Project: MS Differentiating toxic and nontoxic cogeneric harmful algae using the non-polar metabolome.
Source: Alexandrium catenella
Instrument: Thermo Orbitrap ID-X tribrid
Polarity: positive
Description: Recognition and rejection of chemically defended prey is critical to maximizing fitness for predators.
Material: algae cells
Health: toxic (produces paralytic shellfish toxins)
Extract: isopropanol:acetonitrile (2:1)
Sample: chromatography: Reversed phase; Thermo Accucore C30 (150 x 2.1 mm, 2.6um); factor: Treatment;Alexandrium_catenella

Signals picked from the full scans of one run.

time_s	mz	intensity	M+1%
132	818.541	7.8e5	58
132	554.426	6.6e5	-
132	420.332	5.1e5	-
132	584.416	2.0e6	-
132	980.558	1.6e6	54
132	640.204	8.1e5	43
132	311.258	7.8e5	-
132	964.563	7.4e5	60
132	674.463	6.5e5	40
132	623.177	5.9e5	32
132	523.374	5.2e5	-
132	369.348	5.2e5	-
132	609.198	4.3e5	-
132	600.411	4.1e5	54
132	918.573	4.1e5	63
132	510.400	4.0e5	-
132	985.513	3.9e5	56
133	804.562	3.8e6	46
133	614.484	2.4e6	34
133	369.384	2.2e6	25
133	538.371	7.5e5	30
133	820.557	5.6e5	-
133	665.500	4.7e5	46
133	570.458	3.2e6	23
133	904.594	6.4e5	67
133	664.418	4.9e5	-
134	355.368	4.1e5	-
134	526.431	3.0e6	31
134	772.521	2.7e6	48
134	430.389	2.1e6	29
134	794.503	1.3e6	45
134	615.404	6.5e5	-
134	805.449	6.4e5	-
134	519.408	4.6e5	-
134	788.567	4.2e5	68
135	482.405	3.4e6	26
135	774.552	2.9e6	48
135	816.490	2.5e6	53
135	1357.800	2.2e6	77
135	1352.845	1.5e6	95
135	821.445	1.4e6	42
135	800.494	6.2e5	-
135	1380.876	4.4e5	80
135	656.494	4.2e5	-
135	487.361	4.0e5	-
136	554.176	3.2e6	32
136	371.101	1.6e6	22
136	803.434	1.4e6	54
136	582.207	1.4e6	29
136	680.473	1.3e6	36
136	798.479	1.2e6	42
136	898.604	1.1e6	60
136	892.657	5.8e5	35
136	713.480	5.8e5	56
136	443.334	5.7e5	-
136	537.149	5.1e5	-
136	466.410	4.0e5	-
136	438.379	3.1e6	25
136	802.547	9.7e5	-
136	848.631	8.6e5	43
136	676.500	5.6e5	33
136	612.468	5.0e5	38
136	765.457	4.6e5	43
136	691.467	4.3e5	101
137	381.420	4.2e6	25
137	394.353	2.7e6	18
137	377.326	1.3e6	24
137	804.605	1.2e6	39
137	636.447	1.0e6	42
137	647.441	9.0e5	82
137	669.454	8.5e5	53
137	666.458	5.5e5	42
137	422.384	4.9e5	-
137	399.308	4.7e5	-
137	682.489	4.2e5	39
137	782.483	4.1e5	35
137	532.421	2.2e6	32
137	854.554	1.8e6	45
137	625.428	1.1e6	55
137	568.442	7.0e5	-
137	786.552	4.9e5	50
137	284.295	4.3e5	-
137	783.552	4.1e5	-
138	760.578	1.5e6	49
138	603.415	1.1e6	59
138	333.300	1.1e6	26
138	350.326	1.0e6	21
138	1001.596	8.9e5	78
138	354.337	7.2e5	22
138	786.536	6.4e5	50
138	289.216	6.3e5	-
138	487.795	5.8e5	55
138	378.358	4.8e5	-
138	716.552	2.0e6	42
138	1008.589	2.0e6	51
138	805.450	1.7e6	40
138	800.495	1.3e6	55
138	581.401	1.2e6	42
138	818.505	8.8e5	42
138	506.849	7.6e5	34
138	407.436	5.3e5	24
138	524.416	5.2e5	-
138	488.794	4.5e5	-
138	355.282	4.4e5	-
138	528.862	4.3e5	85
138	1013.545	4.2e5	72
138	752.563	4.1e5	56
139	772.536	2.8e6	45
139	672.526	2.3e6	39
139	559.388	1.0e6	66
139	840.539	1.0e6	61
139	990.579	9.9e5	62
139	502.810	9.8e5	60
139	784.468	8.5e5	39
139	494.803	6.6e5	55
139	540.387	6.1e5	-
139	714.390	5.9e5	46
139	834.552	4.4e5	39
139	997.550	3.9e5	67
139	427.303	2.5e6	27
139	1456.936	2.1e6	102
139	1473.963	1.7e6	84
139	501.811	1.2e6	62
139	992.594	9.9e5	78
139	537.375	9.7e5	67
139	387.311	8.4e5	-
139	820.557	8.2e5	60
139	848.588	8.0e5	-
139	422.348	7.0e5	-
139	1439.910	5.4e5	91
139	908.625	5.3e5	34
139	599.410	5.2e5	-
139	495.802	5.2e5	85
139	480.390	4.3e5	-
139	860.588	4.2e5	-
139	450.379	4.1e5	-
140	628.500	3.0e6	37
140	804.562	1.8e6	53
140	882.525	1.5e6	46
140	864.620	1.3e6	54
140	872.589	5.4e5	46
140	862.604	5.4e5	-
140	836.552	4.9e5	57
140	1012.691	3.9e5	48
141	584.473	3.1e6	36
141	629.347	2.2e6	43
141	624.447	1.3e6	54
141	431.384	8.2e5	31
141	776.510	7.6e5	60
141	515.362	7.0e5	58
141	968.665	6.7e5	52
141	924.639	6.4e5	-
141	734.463	5.6e5	52
141	790.526	5.5e5	42
141	335.303	4.7e5	-
141	803.550	4.6e5	-
141	478.389	4.1e5	-
141	414.442	6.7e5	42
141	802.589	4.1e5	-
141	625.636	4.0e5	-
142	540.447	3.4e6	30
142	400.426	1.5e6	22
142	910.640	1.0e6	56
142	496.421	3.6e6	32
142	980.719	2.9e6	73
142	1260.011	1.8e6	73
142	846.609	9.7e5	-
142	952.687	9.4e5	43
142	917.554	8.9e5	66
142	836.586	8.7e5	49
142	880.613	8.4e5	41
142	923.636	6.9e5	-
142	938.672	6.7e5	-
142	758.563	6.6e5	44
142	693.735	5.8e5	-
142	945.587	4.3e5	-
143	1775.216	1.6e6	109
143	807.556	1.5e6	64
143	825.567	1.2e6	75
143	714.536	8.8e5	32
143	862.646	5.2e5	37
143	878.615	4.5e5	60
143	861.588	1.2e6	57
143	501.376	1.2e6	35
143	843.577	1.1e6	-
143	748.407	8.4e5	31
143	1010.656	8.2e5	48
143	792.560	7.7e5	41
143	818.620	7.1e5	-
143	1239.843	7.0e5	59
143	879.599	5.7e5	38
143	720.505	4.6e5	-
143	831.466	4.5e5	54
143	849.476	4.0e5	-
143	828.605	3.9e5	-
143	545.402	3.9e5	-
144	452.395	2.5e6	25
144	798.573	1.6e6	34
144	848.588	1.2e6	52
144	846.573	1.2e6	59
144	924.620	1.1e6	62
144	844.521	1.1e6	53
144	670.510	9.2e5	34
144	850.604	8.7e5	51
144	748.534	5.2e5	38
144	962.547	4.9e5	-
144	1016.615	4.6e5	-
144	722.520	4.4e5	-
144	775.471	4.3e5	-
144	357.281	3.8e5	-
144	713.511	4.3e6	39
144	353.266	4.2e6	16
144	708.543	3.9e6	-
144	685.578	2.7e6	-
144	457.350	2.3e6	23
144	703.588	2.2e6	-
144	815.527	1.8e6	52
144	374.307	1.8e6	24
144	920.586	1.3e6	67
144	427.195	1.3e6	25
144	313.274	1.3e6	-
144	683.543	9.2e5	47
144	828.547	8.8e5	48
144	675.466	8.2e5	28
144	774.594	8.0e5	41
144	676.478	7.7e5	44
144	1360.070	7.0e5	85
144	864.583	6.9e5	49
144	533.255	6.9e5	39
144	340.394	6.8e5	-
144	679.418	5.1e5	58
144	851.492	4.5e5	43
144	1015.612	4.3e5	-
144	802.510	3.8e5	48
145	413.324	2.1e6	33
145	331.284	1.5e6	24
145	626.484	1.3e6	49
145	712.515	1.2e6	-
145	896.556	1.2e6	67
145	846.536	9.1e5	45
145	348.311	8.2e5	23
145	674.463	8.2e5	-
145	582.407	8.2e5	-
145	391.342	7.8e5	21
145	631.439	6.3e5	-
145	827.577	6.2e5	67
145	854.576	5.4e5	40
145	373.311	5.0e5	-
145	707.503	5.0e5	63
145	735.523	4.6e5	-
145	408.368	1.7e6	31
145	406.329	1.5e6	29
145	338.342	9.5e5	28
145	833.481	9.2e5	48
145	587.413	8.5e5	-
145	828.526	8.4e5	58
145	848.588	7.9e5	-
145	845.593	6.6e5	41
145	964.723	5.7e5	61
145	173.448	5.5e5	-
145	809.566	4.8e5	-
145	810.575	4.6e5	-
146	918.609	2.0e6	62
146	582.458	1.8e6	32
146	950.708	1.3e6	66
146	654.437	9.8e5	-
146	730.568	9.7e5	44
146	659.392	9.4e5	59
146	655.440	6.9e5	-
146	226.180	6.1e5	-
146	714.605	5.3e5	51
146	250.178	5.3e5	-
146	784.578	5.3e5	-
146	732.616	4.2e5	-
147	643.436	2.8e6	47
147	228.196	2.1e6	17
147	908.661	1.9e6	69
147	625.425	1.7e6	55
147	686.541	1.6e6	41
147	902.614	1.5e6	69
147	347.316	1.5e6	28
147	364.342	1.4e6	22
147	740.552	8.7e5	62
147	565.404	8.6e5	57
147	812.588	7.6e5	47
147	369.298	7.1e5	-
147	638.442	6.8e5	33
147	643.396	6.5e5	46
147	636.426	5.7e5	39
147	628.195	5.5e5	-
147	543.387	5.4e5	-
147	717.545	5.3e5	39
147	173.133	5.1e5	-
147	702.552	5.1e5	-
147	879.554	4.9e5	50
147	778.502	4.8e5	67
147	861.543	4.2e5	40
147	706.432	4.2e5	48
147	209.154	4.0e5	-
147	538.431	1.5e6	25
147	1002.680	1.1e6	63
147	900.598	7.3e5	55
147	641.381	7.1e5	45
147	430.353	6.9e5	-
147	915.596	6.1e5	55
147	1275.820	5.3e5	54
147	915.575	5.1e5	66
147	776.510	4.3e5	-
148	802.583	3.5e6	47
148	818.578	3.2e6	57
148	642.515	2.0e6	42
148	384.347	8.1e5	-
148	696.526	1.9e6	37
148	800.567	1.3e6	56
148	926.635	7.3e5	55
148	610.489	4.6e5	50
148	798.479	4.2e5	43
149	598.489	2.7e6	30
149	406.217	2.1e6	12
149	878.614	1.6e6	59
149	409.452	1.1e6	41
149	494.405	1.1e6	35
149	564.447	7.8e5	29
149	866.578	6.8e5	68
149	972.473	6.7e5	62
149	930.426	5.3e5	71
149	684.526	4.4e5	-
149	471.452	4.1e5	-
149	303.289	3.9e5	-
149	883.570	2.1e6	40
149	905.597	1.4e6	33
149	664.478	1.4e6	40
149	902.395	1.3e6	49
149	906.645	9.4e5	72
149	660.462	4.6e5	-
150	554.463	2.8e6	27
150	764.487	1.3e6	40
150	700.479	7.6e5	50
150	688.494	5.9e5	46
150	450.379	5.4e5	25
150	640.500	5.2e5	31
150	784.573	4.1e5	-
150	986.488	4.1e5	83
150	789.571	2.8e6	-
150	846.609	2.4e6	55
150	652.500	2.0e6	29
150	822.528	1.3e6	48
150	566.463	9.9e5	34
150	728.510	5.7e5	49
150	705.434	5.2e5	-
150	770.557	4.8e5	61
150	940.651	4.6e5	59
150	520.421	3.8e5	36
151	431.384	3.8e6	30
151	510.436	2.9e6	30
151	473.431	1.5e6	36
151	487.447	6.7e5	34
151	430.364	5.5e5	29
151	429.405	5.0e5	32
151	784.476	4.8e5	78
152	868.570	1.5e6	53
152	756.541	9.2e5	51
152	244.191	7.0e5	17
152	452.494	4.2e5	37
152	832.636	4.0e5	42
152	780.541	1.8e6	59
152	596.473	6.1e5	26
152	742.583	5.5e5	50
152	666.515	5.3e5	35
153	466.410	2.9e6	28
153	852.620	1.5e6	49
153	716.510	1.0e6	47
153	814.568	4.3e5	49
153	788.609	4.3e5	45
153	471.366	3.9e5	24
153	608.473	1.3e6	33
154	312.326	2.7e6	20
154	522.436	1.2e6	30
154	622.489	6.1e5	-
154	386.327	5.8e5	28
154	714.446	5.6e5	18
154	819.523	5.4e5	44
154	744.584	4.4e5	31
154	628.472	4.1e5	-
154	422.384	1.5e6	29
154	405.357	6.2e5	-
155	889.602	1.9e6	-
155	926.636	1.7e6	61
155	830.578	9.9e5	50
155	427.339	6.3e5	-
155	850.604	6.2e5	53
155	802.477	6.1e5	-
155	833.482	4.1e5	-
155	700.557	3.9e5	-
155	1875.071	4.4e6	127
155	832.594	4.1e6	57
155	904.593	2.5e6	-
155	974.583	2.0e6	51
155	954.516	1.1e6	-
155	848.588	9.3e5	65
